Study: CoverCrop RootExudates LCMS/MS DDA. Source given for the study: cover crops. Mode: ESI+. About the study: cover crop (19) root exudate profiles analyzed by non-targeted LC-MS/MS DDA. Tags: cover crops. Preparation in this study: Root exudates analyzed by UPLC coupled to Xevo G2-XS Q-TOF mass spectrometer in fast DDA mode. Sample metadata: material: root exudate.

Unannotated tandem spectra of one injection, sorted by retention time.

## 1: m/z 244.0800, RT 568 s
[83.087,32.7]
[109.109,40.5]
[135.114,35.5]
[146.099,27.0]
[173.081,25.0]
[189.070,27.7]
[201.076,20.6]
[202.084,100.0]
[202.094,25.6]
[215.065,36.2]
[217.082,25.6]
[228.081,74.6]
[230.073,23.4]
[242.096,25.6]

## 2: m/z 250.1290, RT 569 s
[106.071,7.7]
[169.151,7.9]
[194.158,8.5]
[207.100,8.1]
[207.108,5.5]
[208.109,14.4]
[208.119,18.8]
[220.113,17.0]
[221.122,100.0]
[222.125,16.3]
[234.133,5.2]
[235.129,4.7]
[235.139,11.8]
[236.145,4.4]

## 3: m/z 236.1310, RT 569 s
[51.021,10.6]
[133.074,17.5]
[178.067,12.3]
[194.093,9.5]
[204.103,10.6]
[206.097,11.8]
[206.121,20.6]
[207.101,10.4]
[207.112,17.8]
[220.109,44.7]
[220.147,10.4]
[221.117,25.8]
[221.138,100.0]
[221.153,19.5]

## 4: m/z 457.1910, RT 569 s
[115.039,7.7]
[121.063,10.8]
[131.068,9.5]
[133.111,12.8]
[197.117,18.3]
[197.127,7.3]
[221.115,7.5]
[257.111,7.8]
[279.087,10.0]
[335.153,100.0]
[335.171,17.5]
[359.171,10.5]
[376.187,10.8]
[418.140,16.2]

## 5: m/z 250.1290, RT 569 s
[157.088,4.8]
[168.924,4.0]
[191.080,4.9]
[208.099,4.0]
[208.120,23.3]
[209.116,5.7]
[220.112,12.4]
[220.123,11.4]
[221.119,100.0]
[222.118,9.5]
[223.108,4.9]
[234.125,6.2]
[234.138,5.0]
[235.128,7.1]

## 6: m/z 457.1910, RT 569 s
[87.044,11.2]
[103.044,6.7]
[131.067,6.0]
[135.082,9.3]
[161.096,8.4]
[165.094,6.6]
[197.118,7.1]
[277.218,6.6]
[311.073,6.1]
[335.154,100.0]
[357.151,5.8]
[376.180,9.8]
[376.198,8.8]
[412.194,9.5]

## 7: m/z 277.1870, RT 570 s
[77.037,13.0]
[79.054,48.6]
[81.070,14.5]
[91.053,37.8]
[91.059,11.0]
[93.071,100.0]
[105.069,30.1]
[107.088,18.0]
[109.102,18.7]
[119.087,19.0]
[129.070,15.7]
[133.103,15.0]
[147.118,25.2]
[201.047,28.2]

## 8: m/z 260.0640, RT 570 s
[128.052,14.1]
[129.059,100.0]
[130.064,10.3]
[155.061,43.4]
[204.082,27.2]
[205.089,13.0]
[216.089,9.0]
[217.087,10.0]
[231.089,63.0]
[231.101,25.3]
[232.098,45.9]
[233.106,12.9]
[234.091,9.2]
[243.090,7.3]

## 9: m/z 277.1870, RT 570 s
[77.042,25.6]
[79.054,48.9]
[81.070,25.0]
[91.054,68.6]
[91.060,30.0]
[93.071,100.0]
[95.088,25.0]
[105.071,44.3]
[107.085,40.1]
[119.086,33.8]
[121.100,25.0]
[133.101,19.1]
[147.118,17.4]
[201.057,23.7]

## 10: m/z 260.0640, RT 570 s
[102.046,10.8]
[129.058,100.0]
[130.057,6.6]
[130.067,8.1]
[155.063,25.2]
[204.082,38.9]
[205.092,7.6]
[216.078,8.8]
[218.081,7.6]
[231.093,57.1]
[232.099,70.2]
[232.120,6.5]
[233.105,18.0]
[246.082,8.5]

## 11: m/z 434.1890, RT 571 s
[160.075,27.3]
[216.062,32.7]
[243.098,20.7]
[247.085,23.2]
[257.106,100.0]
[257.119,38.8]
[333.120,17.7]
[351.141,18.1]
[352.152,21.1]
[353.132,19.4]
[353.150,26.7]
[358.124,25.9]
[374.135,44.0]
[402.126,33.2]

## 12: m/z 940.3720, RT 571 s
[160.075,100.0]
[160.087,15.3]
[161.080,16.0]
[288.119,13.3]
[319.138,14.9]
[319.147,23.5]
[320.158,11.4]
[605.502,8.2]
[620.189,11.1]
[621.216,7.8]
[730.338,7.5]
[749.267,48.8]
[750.257,13.6]
[750.291,17.6]

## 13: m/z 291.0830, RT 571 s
[129.060,86.7]
[216.080,18.8]
[231.094,87.8]
[232.102,100.0]
[232.112,29.6]
[233.103,34.3]
[233.114,19.4]
[235.141,23.4]
[250.210,19.9]
[259.079,39.3]
[259.092,49.0]
[259.119,33.2]
[261.101,87.0]
[276.096,38.7]

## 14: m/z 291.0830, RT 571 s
[81.077,27.6]
[96.995,34.6]
[107.091,65.4]
[119.087,25.0]
[155.063,68.0]
[219.115,25.0]
[231.091,47.0]
[232.097,44.2]
[232.109,39.1]
[233.109,23.6]
[247.852,32.7]
[259.088,100.0]
[260.104,39.7]
[261.115,34.0]

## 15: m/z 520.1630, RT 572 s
[123.086,14.1]
[279.088,18.1]
[298.069,20.4]
[299.077,100.0]
[299.095,17.1]
[300.086,36.7]
[314.104,16.3]
[329.092,42.6]
[330.096,32.3]
[331.104,17.2]
[426.124,13.8]
[427.120,14.9]
[427.132,22.9]
[458.155,65.0]

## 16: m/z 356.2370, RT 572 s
[89.061,44.1]
[121.064,100.0]
[121.073,96.2]
[135.087,25.3]
[149.098,29.7]
[163.082,26.6]
[165.091,23.4]
[194.107,19.0]
[224.141,25.9]
[227.092,19.0]
[254.119,27.8]
[287.115,24.7]
[297.280,38.6]
[308.163,29.1]

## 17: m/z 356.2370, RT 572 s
[119.084,40.0]
[121.064,72.4]
[128.068,57.1]
[130.067,35.2]
[135.036,37.1]
[147.086,39.0]
[165.087,60.0]
[202.126,41.9]
[205.164,34.1]
[235.073,50.5]
[254.116,48.6]
[315.221,46.6]
[325.162,100.0]
[338.286,38.1]

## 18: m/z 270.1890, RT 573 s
[93.070,10.8]
[184.118,18.6]
[185.117,26.3]
[185.126,32.0]
[186.130,19.1]
[198.126,20.6]
[198.135,11.8]
[199.136,22.8]
[212.144,23.6]
[212.151,10.9]
[213.154,18.3]
[214.134,12.4]
[243.103,10.4]
[252.178,100.0]

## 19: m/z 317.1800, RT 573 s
[105.015,30.8]
[177.132,37.2]
[178.968,97.9]
[186.133,56.4]
[187.145,100.0]
[188.089,36.2]
[190.022,33.0]
[205.198,42.6]
[234.133,39.4]
[257.108,72.8]
[276.232,78.3]
[277.139,41.5]
[285.116,31.9]
[288.099,37.2]

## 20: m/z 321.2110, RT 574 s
[69.068,100.0]
[105.076,51.9]
[119.082,92.3]
[125.099,51.9]
[127.079,71.2]
[128.058,59.6]
[173.102,71.2]
[181.842,75.0]
[216.021,94.3]
[232.009,61.6]
[265.182,53.9]
[289.101,67.3]
[303.145,50.0]
[305.140,71.2]

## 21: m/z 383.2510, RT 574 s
[78.045,9.8]
[89.059,18.7]
[93.072,18.1]
[103.058,6.7]
[119.054,5.6]
[121.064,100.0]
[122.064,10.1]
[133.088,10.1]
[165.090,20.2]
[165.098,15.2]
[166.098,5.5]
[209.116,6.3]
[277.216,6.8]
[343.232,7.7]

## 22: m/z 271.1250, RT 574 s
[77.038,77.9]
[77.044,57.6]
[81.076,50.5]
[83.084,35.5]
[93.071,46.1]
[103.051,35.8]
[103.058,41.1]
[121.065,100.0]
[122.070,39.4]
[190.118,49.6]
[229.086,49.6]
[243.091,47.5]
[253.177,44.7]
[255.194,59.9]

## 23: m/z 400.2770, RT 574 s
[89.061,38.6]
[95.053,6.5]
[119.051,8.9]
[121.066,100.0]
[133.088,24.3]
[149.099,9.3]
[165.092,68.8]
[166.095,7.0]
[209.113,7.6]
[233.192,12.6]
[271.145,16.1]
[271.155,32.2]
[277.221,15.0]
[337.144,5.9]

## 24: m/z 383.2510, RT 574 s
[89.057,17.9]
[89.064,7.7]
[93.068,15.1]
[93.075,15.4]
[121.066,100.0]
[133.087,19.2]
[147.077,16.2]
[165.084,12.8]
[165.093,31.7]
[177.134,6.6]
[191.103,8.5]
[233.180,8.2]
[233.194,8.1]
[261.171,5.9]

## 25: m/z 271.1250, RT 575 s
[81.068,21.0]
[91.055,100.0]
[121.065,47.1]
[121.076,36.4]
[171.103,18.4]
[173.107,19.1]
[184.100,16.9]
[212.098,18.0]
[214.146,20.6]
[216.147,43.8]
[243.096,41.2]
[253.180,29.0]
[255.103,19.9]
[257.118,18.8]

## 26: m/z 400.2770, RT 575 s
[89.061,34.4]
[121.066,100.0]
[122.066,10.0]
[133.084,12.4]
[133.095,20.9]
[147.077,9.6]
[165.091,48.8]
[209.115,10.2]
[233.185,5.7]
[233.194,5.9]
[271.150,12.6]
[271.164,27.0]
[272.158,6.0]
[277.219,5.5]

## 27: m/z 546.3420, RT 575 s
[103.039,100.0]
[131.069,46.3]
[133.088,23.5]
[147.065,39.6]
[165.088,29.5]
[175.096,29.6]
[191.092,17.5]
[209.128,20.3]
[233.186,23.0]
[277.216,69.5]
[285.160,24.0]
[285.180,34.3]
[387.189,19.0]
[546.342,18.4]

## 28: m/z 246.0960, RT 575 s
[107.058,2.7]
[124.092,15.8]
[189.124,3.8]
[191.088,2.7]
[215.082,3.5]
[217.087,6.3]
[218.103,3.1]
[229.087,3.3]
[230.101,7.7]
[231.102,100.0]
[231.114,33.2]
[232.110,19.6]
[244.099,3.6]
[244.111,6.9]

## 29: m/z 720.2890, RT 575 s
[160.074,4.9]
[406.440,4.9]
[413.158,4.6]
[430.128,8.3]
[431.131,9.6]
[461.139,46.3]
[461.159,18.2]
[462.147,22.9]
[462.161,14.1]
[529.202,5.1]
[530.213,5.3]
[560.227,100.0]
[561.232,43.2]
[720.288,13.2]

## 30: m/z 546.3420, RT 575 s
[87.044,46.6]
[103.036,57.0]
[103.042,100.0]
[121.064,46.8]
[131.070,81.5]
[147.071,31.9]
[165.100,25.6]
[175.092,28.6]
[179.109,41.0]
[233.191,55.6]
[277.216,40.4]
[285.163,33.1]
[285.178,23.5]
[417.213,23.9]
